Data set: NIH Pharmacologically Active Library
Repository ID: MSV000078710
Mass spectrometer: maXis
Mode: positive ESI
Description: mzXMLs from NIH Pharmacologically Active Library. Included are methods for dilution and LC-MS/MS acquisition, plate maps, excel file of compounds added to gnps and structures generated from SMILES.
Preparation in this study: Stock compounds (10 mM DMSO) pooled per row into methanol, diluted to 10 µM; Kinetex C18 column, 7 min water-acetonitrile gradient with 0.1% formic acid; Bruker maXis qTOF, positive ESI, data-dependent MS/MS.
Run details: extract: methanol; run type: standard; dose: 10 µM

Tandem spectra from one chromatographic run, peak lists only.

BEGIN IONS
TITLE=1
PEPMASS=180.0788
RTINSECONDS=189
180.0777 100
169.0603 29
154.0629 28
152.0522 25
89.0228 22
178.0612 22
134.9406 17
161.8156 17
END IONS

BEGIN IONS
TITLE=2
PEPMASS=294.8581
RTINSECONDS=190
123.1146 100
102.0898 91
202.1049 58
145.0497 53
143.0855 40
159.0661 37
227.1396 36
142.9498 35
161.0671 35
121.0978 35
95.0873 34
99.0454 33
170.0816 33
229.1268 33
156.1043 32
252.2171 32
94.0826 31
102.1060 31
END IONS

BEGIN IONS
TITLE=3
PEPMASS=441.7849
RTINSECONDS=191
216.1223 100
143.0831 47
193.1352 43
116.9783 42
311.1965 42
243.8882 41
302.1793 41
133.9782 40
144.0705 39
202.0963 39
323.2206 39
102.0911 37
294.0177 37
156.9485 33
313.2117 33
166.1537 30
285.2144 30
123.1135 29
END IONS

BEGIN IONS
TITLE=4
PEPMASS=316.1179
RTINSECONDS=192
316.1210 100
107.0474 51
260.0523 43
202.1422 42
196.0953 41
242.8978 39
232.0314 38
228.9613 36
114.0073 34
123.1191 34
175.0890 34
192.0856 34
106.8815 33
121.0672 33
127.9111 32
138.1247 32
159.0502 31
249.0630 31
END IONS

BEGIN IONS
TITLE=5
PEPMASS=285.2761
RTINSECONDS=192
123.1160 100
145.0757 45
168.0733 35
121.1417 34
171.0930 32
202.1015 32
273.9298 32
198.9289 30
102.9651 29
134.0452 28
177.0328 28
138.0896 28
191.9450 28
182.0976 26
147.9644 23
146.0579 22
235.9469 21
103.0944 19
END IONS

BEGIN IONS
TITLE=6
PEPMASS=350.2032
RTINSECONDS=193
202.1042 100
216.1201 45
159.0641 44
145.0465 43
228.1157 35
143.0926 32
203.1032 23
250.1511 21
123.1178 20
254.1302 20
217.1283 19
159.0953 19
172.9804 19
97.0558 18
171.1060 18
215.1122 18
184.1689 17
227.1427 17
END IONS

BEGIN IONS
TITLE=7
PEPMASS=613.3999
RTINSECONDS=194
116.1058 100
613.4011 30
399.2795 28
298.0143 23
249.0065 22
479.7727 22
102.0763 21
198.1857 21
502.0732 20
446.3568 19
99.0465 18
588.8111 17
202.1110 16
216.1209 16
123.1169 15
434.7721 15
117.1054 15
396.2111 14
END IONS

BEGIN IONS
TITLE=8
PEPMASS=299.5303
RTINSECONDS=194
116.1065 100
145.0504 69
123.1141 61
142.1229 46
99.0430 39
101.0259 31
184.1635 31
61.0225 29
116.1235 29
117.1113 29
159.0627 28
102.0904 27
98.9752 27
242.1414 27
200.1322 26
166.1531 26
202.1104 26
184.1176 25
END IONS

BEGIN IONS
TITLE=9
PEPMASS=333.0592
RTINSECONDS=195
120.0565 100
145.0468 76
202.1080 75
122.0634 56
105.1089 53
108.0969 52
94.0228 49
177.0458 49
110.0154 48
95.0815 47
115.0403 43
99.0444 42
152.1408 40
146.0698 39
200.8874 39
121.0408 38
294.9091 38
102.0843 33
END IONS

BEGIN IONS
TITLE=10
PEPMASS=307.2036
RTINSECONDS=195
116.1084 100
202.1070 94
228.1258 69
159.0735 59
268.0286 59
98.0643 58
145.0496 50
162.0841 49
128.0596 48
141.0215 42
232.8870 42
101.0212 41
123.1256 41
197.0076 41
240.1507 41
173.9214 40
192.1241 40
117.1010 38
END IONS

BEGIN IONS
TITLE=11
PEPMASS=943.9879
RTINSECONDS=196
943.9892 100
605.9195 48
640.7665 48
333.0597 40
644.9603 40
408.7729 39
658.7623 36
465.2183 35
534.1314 35
759.9781 35
147.0047 33
334.0703 32
839.5517 32
171.0641 31
779.6544 31
136.0690 29
356.0331 29
457.1653 28
END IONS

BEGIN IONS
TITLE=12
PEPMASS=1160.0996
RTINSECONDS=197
239.0864 100
240.0889 65
688.8301 42
840.8902 36
919.7029 35
159.0575 34
502.8356 34
243.0961 32
199.0551 31
259.0558 31
256.0468 30
916.0848 30
181.0482 29
806.6838 29
930.3392 29
776.9945 28
897.8265 27
184.0634 26
END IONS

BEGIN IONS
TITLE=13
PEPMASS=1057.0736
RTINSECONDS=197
943.9940 100
136.0724 89
137.0694 43
756.3126 38
644.8499 35
910.3537 30
355.0461 28
915.0199 28
740.6788 27
666.8544 27
827.8860 26
944.9713 25
114.1051 24
408.1418 23
674.7675 23
637.7227 22
726.0823 20
780.5170 20
END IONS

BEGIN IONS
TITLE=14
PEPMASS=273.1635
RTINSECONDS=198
185.1146 100
172.1115 46
234.9526 36
198.1221 35
200.1013 33
184.1035 31
198.9318 30
170.0921 29
256.1664 29
232.0194 28
87.0137 27
167.0762 27
191.9478 27
175.1470 26
213.1550 26
155.0344 25
202.1196 25
122.0570 23
END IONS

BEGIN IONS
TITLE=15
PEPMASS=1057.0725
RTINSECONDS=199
943.9907 100
943.9462 36
780.2781 32
554.5128 28
514.9595 27
552.9811 27
818.7028 26
876.4739 26
945.0171 26
62.0343 25
137.0764 24
650.7722 24
811.5363 23
906.4965 23
136.0785 22
706.8552 21
745.4156 21
903.6043 20
END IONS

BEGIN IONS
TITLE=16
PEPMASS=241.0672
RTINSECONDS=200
131.0788 100
170.9210 74
108.9950 47
116.0633 43
104.0078 40
91.0570 39
103.0559 37
200.9778 35
118.0788 34
65.9782 33
212.0172 31
135.0262 30
115.0531 29
129.0684 27
131.1002 27
117.0666 25
136.0319 24
212.1042 24
END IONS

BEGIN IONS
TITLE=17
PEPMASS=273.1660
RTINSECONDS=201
185.1202 100
271.1783 73
198.1274 68
199.1267 54
145.0540 48
167.0735 47
231.0258 37
171.0954 36
107.0853 33
183.1115 33
223.1466 32
170.9080 31
123.1213 30
105.0722 29
170.0945 29
227.0406 29
196.9015 28
180.9176 26
END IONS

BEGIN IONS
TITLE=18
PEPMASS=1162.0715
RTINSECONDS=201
239.0867 100
313.1976 53
241.0687 48
944.0147 40
951.8998 38
674.2654 37
181.0541 36
242.0701 34
237.1681 32
1152.8628 32
245.0864 29
597.8868 28
863.6096 27
340.0339 27
499.3038 23
798.1871 23
947.5446 23
694.9716 22
END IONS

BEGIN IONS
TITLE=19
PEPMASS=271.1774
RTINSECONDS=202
198.1267 100
226.1556 72
184.1111 58
171.1031 46
185.1191 41
212.1429 32
197.1120 31
196.1125 31
185.1532 31
116.1058 25
214.1559 24
147.8577 23
169.0835 22
211.1311 22
95.8632 21
213.1496 21
214.0856 21
221.9202 21
END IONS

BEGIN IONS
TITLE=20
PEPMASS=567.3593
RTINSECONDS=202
123.1132 100
567.3546 95
202.1089 81
485.2797 70
284.1841 67
191.0247 50
145.0611 48
167.1402 45
414.8557 45
313.2009 44
157.1978 42
203.1098 41
285.1751 41
286.1765 41
145.0419 40
411.9742 39
223.0602 38
166.1576 37
END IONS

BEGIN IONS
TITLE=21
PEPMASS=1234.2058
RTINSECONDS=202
313.1996 100
314.2023 23
307.7892 18
212.9571 14
664.3268 13
49.8997 13
93.9629 12
356.0479 12
136.0736 11
138.1243 11
315.2171 11
615.7824 11
1113.9045 11
139.1310 11
290.0175 11
227.0914 10
942.5999 10
461.7766 10
END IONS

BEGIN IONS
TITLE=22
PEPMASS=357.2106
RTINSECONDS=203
159.0618 100
145.0473 57
216.1211 56
202.1056 53
124.1171 46
143.0928 46
123.1138 36
115.0351 33
160.0682 29
228.1225 24
156.1006 20
227.1185 20
184.1234 18
115.0659 17
254.8697 17
127.0659 17
242.1381 17
95.0804 17
END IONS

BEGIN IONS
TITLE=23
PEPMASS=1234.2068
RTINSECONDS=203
313.1998 100
314.2012 33
179.0616 11
205.0415 10
138.1268 10
272.0089 9
1174.5490 9
165.1698 8
252.1569 8
315.2062 8
1210.3646 8
1157.0426 8
1012.6330 7
1038.8260 7
139.1322 7
1230.0409 7
753.7245 7
110.0801 7
END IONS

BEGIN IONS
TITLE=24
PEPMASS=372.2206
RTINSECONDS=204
138.1246 100
313.1930 67
160.0002 42
244.9554 42
53.0380 42
282.1668 41
112.1130 40
232.1191 40
264.0193 38
105.0680 37
242.9688 37
111.9213 34
99.0424 33
293.1956 33
335.1770 32
102.0078 31
197.0522 31
139.1322 31
END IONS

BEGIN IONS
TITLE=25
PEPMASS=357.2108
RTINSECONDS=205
216.1237 100
202.1058 99
159.0641 56
145.0456 56
123.1163 39
227.1485 38
144.9245 38
252.1285 37
156.1042 36
198.8613 35
88.8689 34
143.0947 34
116.1040 33
106.8773 32
269.1147 32
95.0873 31
115.0411 31
101.0212 28
END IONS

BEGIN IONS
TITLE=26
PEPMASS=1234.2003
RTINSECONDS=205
313.2000 100
314.2041 22
138.1270 14
315.2073 10
208.7778 5
139.1252 5
865.5580 5
314.1446 4
160.0480 4
667.8972 4
285.8701 4
137.9888 4
209.0166 4
312.8206 4
215.8746 4
279.9145 4
211.0357 4
252.8591 4
END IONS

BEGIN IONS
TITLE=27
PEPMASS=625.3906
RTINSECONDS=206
313.1991 100
138.1273 38
314.2016 37
159.0542 11
348.8846 8
245.8533 7
311.0664 7
312.7713 7
429.0672 7
387.2014 6
340.0337 6
408.1368 6
107.0852 6
140.1624 6
182.8125 6
315.2069 6
282.1534 6
139.1345 5
END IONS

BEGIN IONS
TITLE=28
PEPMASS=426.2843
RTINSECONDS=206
138.1279 100
216.1203 76
313.2003 75
159.0630 37
314.2010 32
102.0890 27
228.2056 23
216.0676 22
161.0619 21
348.9366 20
327.2297 19
242.1425 19
99.0446 18
270.0821 18
174.8965 18
139.1298 17
282.1554 17
176.0936 17
END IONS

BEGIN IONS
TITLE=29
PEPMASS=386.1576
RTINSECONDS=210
295.0919 100
255.0595 90
252.0732 81
254.0897 79
344.1473 77
327.1174 74
312.0984 72
251.0757 69
238.0589 68
311.1080 62
280.0920 61
296.0994 56
252.1050 55
253.0829 53
269.1131 53
269.0770 52
329.1326 51
283.0577 51
END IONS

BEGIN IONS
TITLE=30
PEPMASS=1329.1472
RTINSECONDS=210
408.1407 100
409.1398 40
410.1414 16
380.1453 16
407.8358 11
301.1110 9
927.0272 8
267.0974 8
408.0005 7
331.2531 7
365.1189 7
228.8887 7
606.2379 7
529.0237 7
173.1374 6
773.3978 6
899.6762 6
953.4598 6
END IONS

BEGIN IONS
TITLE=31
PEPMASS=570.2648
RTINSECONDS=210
408.1419 100
145.0444 42
361.9349 36
174.1078 34
422.8807 31
115.0381 30
296.9257 30
300.8658 29
186.9996 29
365.1113 27
446.9706 27
216.9873 25
272.9322 24
185.1127 23
448.9252 23
380.1372 23
123.1168 22
284.1866 21
END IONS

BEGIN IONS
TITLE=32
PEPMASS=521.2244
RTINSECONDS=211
408.1356 100
380.1552 70
122.9998 60
329.0326 54
213.1228 51
398.0074 48
392.8344 47
109.0488 45
140.9624 42
341.2350 41
405.0709 40
394.1927 37
140.0682 36
321.9192 36
408.7004 36
409.1433 36
197.0076 35
381.1313 33
END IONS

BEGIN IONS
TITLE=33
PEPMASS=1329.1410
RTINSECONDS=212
408.1383 100
409.1475 69
380.1303 27
775.1426 25
417.2146 23
839.6210 23
288.7683 22
294.1030 22
410.1523 22
394.8332 20
1040.1870 20
403.1505 19
393.1502 18
763.8845 18
133.9782 18
1027.3813 18
408.2781 17
244.8340 16
END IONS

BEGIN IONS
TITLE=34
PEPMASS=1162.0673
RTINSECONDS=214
241.0650 100
239.0889 30
181.0400 29
599.3525 26
254.0729 22
341.2830 21
98.0860 21
949.8313 21
340.0266 20
923.6309 20
238.1439 19
710.6430 17
242.0639 16
449.1953 16
734.9688 16
355.0349 15
675.9875 15
836.2677 15
END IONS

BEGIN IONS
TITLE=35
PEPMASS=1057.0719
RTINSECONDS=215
333.0586 100
943.9926 55
945.9398 42
688.1302 41
371.0110 40
945.0034 40
604.0836 39
136.0690 36
614.9384 36
333.0852 34
355.0393 32
637.7722 32
699.0860 32
738.7886 32
333.7066 31
688.0363 31
695.9529 31
934.4964 31
END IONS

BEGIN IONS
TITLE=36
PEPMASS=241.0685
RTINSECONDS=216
131.0833 100
116.0621 53
137.0376 35
131.0523 33
132.1232 29
181.0863 28
197.1166 28
128.0588 27
211.9737 27
105.0701 26
118.0766 25
91.0550 24
129.0646 24
132.0843 23
196.1146 22
198.9175 22
138.9867 21
152.9890 21
END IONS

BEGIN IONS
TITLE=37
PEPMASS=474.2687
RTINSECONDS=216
116.1087 100
258.0286 42
333.0561 39
140.0164 36
387.8482 36
334.0740 34
218.0119 33
315.0355 33
336.0414 33
202.9323 32
233.8783 31
349.0395 30
145.0468 29
354.0117 28
256.0278 27
327.1255 27
370.0149 26
129.1046 25
END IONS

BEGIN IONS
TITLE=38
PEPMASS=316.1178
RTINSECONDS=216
108.0459 100
155.0666 63
141.0540 59
179.0005 39
302.9028 37
146.0541 35
198.9484 34
211.1039 33
98.9949 32
275.0342 32
257.0352 32
109.0443 31
119.0932 31
256.0724 31
140.0447 30
218.1941 30
218.8885 30
260.0585 30
END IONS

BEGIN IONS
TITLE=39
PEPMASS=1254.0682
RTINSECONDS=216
333.0602 100
355.0435 27
288.0652 21
335.0684 15
355.9318 15
403.2544 14
971.5840 14
976.6532 14
240.0737 13
939.8953 13
880.8565 13
687.0970 12
807.0175 12
339.0290 12
89.0097 11
639.1504 11
340.0302 10
835.3988 10
END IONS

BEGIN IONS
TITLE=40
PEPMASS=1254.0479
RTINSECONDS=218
333.0608 100
334.0618 54
1027.1383 47
339.2780 45
699.5858 45
1251.0300 43
937.0838 42
1016.9382 41
355.0364 38
1049.2898 38
840.6647 37
960.7504 36
526.7690 34
806.1691 33
932.0385 33
797.0848 31
809.3199 31
493.0200 30
END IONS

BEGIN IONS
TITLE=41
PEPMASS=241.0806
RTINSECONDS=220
131.0853 100
116.0608 56
115.0525 44
105.0688 32
129.0693 30
117.0678 29
91.0533 27
103.0523 10
118.0760 10
130.0756 9
106.0723 7
132.0863 6
119.0846 6
88.0490 5
104.0667 4
92.0913 4
136.0250 4
150.0491 4
END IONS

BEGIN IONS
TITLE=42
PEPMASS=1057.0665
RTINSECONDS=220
944.0092 100
136.0710 48
742.8198 46
742.6896 44
803.6063 39
158.9748 38
229.0696 38
241.0741 32
260.0951 32
619.8251 32
651.3101 32
601.6893 31
945.0322 30
876.5381 29
685.1788 28
772.2255 28
559.7366 28
725.4224 28
END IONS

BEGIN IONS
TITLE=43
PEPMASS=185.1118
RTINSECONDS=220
171.1007 100
101.9485 44
133.9783 41
117.9599 40
174.9441 40
121.9536 38
126.9673 36
167.0684 35
98.9820 34
162.9038 34
142.0517 33
END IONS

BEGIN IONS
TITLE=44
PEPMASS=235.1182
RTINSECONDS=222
123.0507 100
146.0387 64
154.0150 56
164.0770 56
203.0969 55
135.0148 54
164.9859 51
167.9572 51
235.1148 50
124.0396 48
158.0477 48
125.0926 47
163.0868 45
171.0643 45
198.9317 45
112.0815 44
159.0728 41
177.0592 41
END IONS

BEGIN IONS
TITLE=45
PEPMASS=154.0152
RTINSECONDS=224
154.0151 100
98.9958 52
100.9972 34
109.0510 24
124.9968 21
70.0704 16
100.0033 15
91.0418 14
126.0140 12
END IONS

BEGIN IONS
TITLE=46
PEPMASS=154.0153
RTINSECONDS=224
154.0152 100
98.9976 71
100.9931 47
151.0354 36
126.0052 30
141.9708 30
80.1153 29
116.9308 29
126.9963 14
END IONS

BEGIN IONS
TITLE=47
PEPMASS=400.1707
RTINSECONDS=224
282.1185 100
267.1032 95
358.1664 91
283.0966 87
400.1755 85
310.1039 79
285.1151 77
341.1334 70
342.1270 57
328.1134 57
223.0798 54
301.1400 53
359.1721 52
281.1176 52
286.1123 51
133.0481 50
231.0977 50
254.0885 50
END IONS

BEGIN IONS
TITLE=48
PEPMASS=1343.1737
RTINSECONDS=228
422.1554 100
423.1555 35
394.1601 16
1244.7327 7
743.4715 7
382.7113 7
395.1672 7
402.8874 6
422.2841 6
424.9264 6
492.1640 6
266.9060 6
365.1271 6
392.0938 6
421.8752 6
424.1598 6
440.1678 6
533.1530 6
END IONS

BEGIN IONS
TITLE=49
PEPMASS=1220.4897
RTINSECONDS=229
422.1559 100
423.1569 38
424.1479 11
394.1603 9
673.0466 5
754.4250 5
155.9925 5
395.1705 5
326.6651 5
421.1270 5
403.9544 5
646.7211 5
773.7750 5
121.9778 4
235.9315 4
251.1153 4
392.1408 4
653.0587 4
END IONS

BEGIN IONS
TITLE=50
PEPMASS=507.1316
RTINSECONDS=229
394.1653 100
118.0832 70
427.0705 59
422.1390 56
340.0158 53
400.2983 53
211.9449 51
413.0784 50
68.0656 49
170.9914 44
364.7504 42
107.9646 41
322.9596 41
150.1076 40
438.1361 40
465.0255 40
422.0711 39
348.8776 38
END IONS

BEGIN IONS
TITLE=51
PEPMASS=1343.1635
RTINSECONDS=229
422.1531 100
394.1602 21
423.1622 17
137.9843 10
424.1676 10
407.1370 8
660.0304 8
835.0197 6
253.1538 6
273.1331 6
97.1363 6
279.0497 6
423.0162 6
535.1766 6
671.9988 6
1162.9891 6
272.1603 5
287.3260 5
END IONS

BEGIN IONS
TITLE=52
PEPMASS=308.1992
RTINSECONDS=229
210.1251 100
138.1246 50
264.0843 47
202.1081 43
212.1246 38
195.0987 37
211.1307 37
205.0589 36
114.9507 36
210.0944 32
168.0888 31
106.0702 29
197.1167 27
239.1618 23
182.0922 20
200.8086 19
236.1395 14
190.7775 7
END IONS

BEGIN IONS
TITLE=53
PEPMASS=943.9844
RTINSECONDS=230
422.1562 100
423.1505 47
943.9792 47
613.3893 41
394.1635 40
489.5435 36
543.1390 30
480.5485 29
712.0759 29
540.0725 26
469.9309 26
185.1153 25
272.7217 25
242.9223 24
244.1057 24
488.7556 24
547.7084 24
421.7885 23
END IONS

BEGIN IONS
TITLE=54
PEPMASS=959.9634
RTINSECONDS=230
422.1489 100
255.9225 43
444.1555 43
862.9891 35
767.9438 33
385.4098 31
806.6834 31
519.7755 31
635.8834 30
452.0936 28
458.8562 28
685.7615 28
844.6514 28
630.0994 28
769.0253 28
596.0141 27
763.7026 27
849.2623 27
END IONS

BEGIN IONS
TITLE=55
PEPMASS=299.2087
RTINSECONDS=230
299.2108 100
184.1151 35
198.1233 27
182.1027 18
213.1460 18
131.0841 18
196.1051 18
186.1160 18
187.0730 17
115.0509 17
173.1007 17
185.1142 17
210.1259 17
165.1033 17
183.1080 16
116.1101 15
151.0893 15
175.0123 15
END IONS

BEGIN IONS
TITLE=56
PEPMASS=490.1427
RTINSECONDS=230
422.1505 100
359.2399 51
275.2751 50
440.1639 47
404.1620 44
189.0410 42
428.1524 42
394.1613 37
199.0859 33
332.8743 32
423.1496 30
346.0500 28
379.1410 28
426.1162 27
438.1307 27
224.2837 25
362.4462 25
392.1088 25
END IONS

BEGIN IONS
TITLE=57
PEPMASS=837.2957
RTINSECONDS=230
438.1319 100
422.1568 35
439.1403 27
457.9059 24
415.0665 23
429.7313 22
231.1043 20
519.1223 20
128.9507 19
212.9658 19
382.1500 19
243.0836 19
404.1500 19
475.1316 18
489.0680 18
624.2673 18
423.1562 18
456.0720 18
END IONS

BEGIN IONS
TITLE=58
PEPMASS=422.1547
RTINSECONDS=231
422.1524 100
394.1600 83
395.1645 31
348.1251 25
379.1302 23
378.1208 23
364.1140 22
406.1414 21
305.0733 18
218.8621 16
267.1024 16
279.0828 16
280.0080 16
322.0979 16
397.1742 15
364.1461 15
217.0050 15
196.9797 14
END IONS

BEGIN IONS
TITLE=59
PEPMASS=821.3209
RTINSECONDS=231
422.1563 100
423.1585 26
394.1597 19
424.1582 6
395.1646 5
END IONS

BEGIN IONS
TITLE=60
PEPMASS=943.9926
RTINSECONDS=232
422.1530 100
423.1745 36
587.5460 31
473.1686 30
597.0938 27
406.1516 26
356.8788 25
284.1129 24
469.9054 23
507.1521 23
640.7466 23
753.0476 22
400.1671 21
873.7409 21
668.1085 20
644.7533 20
886.0273 20
707.1243 19
END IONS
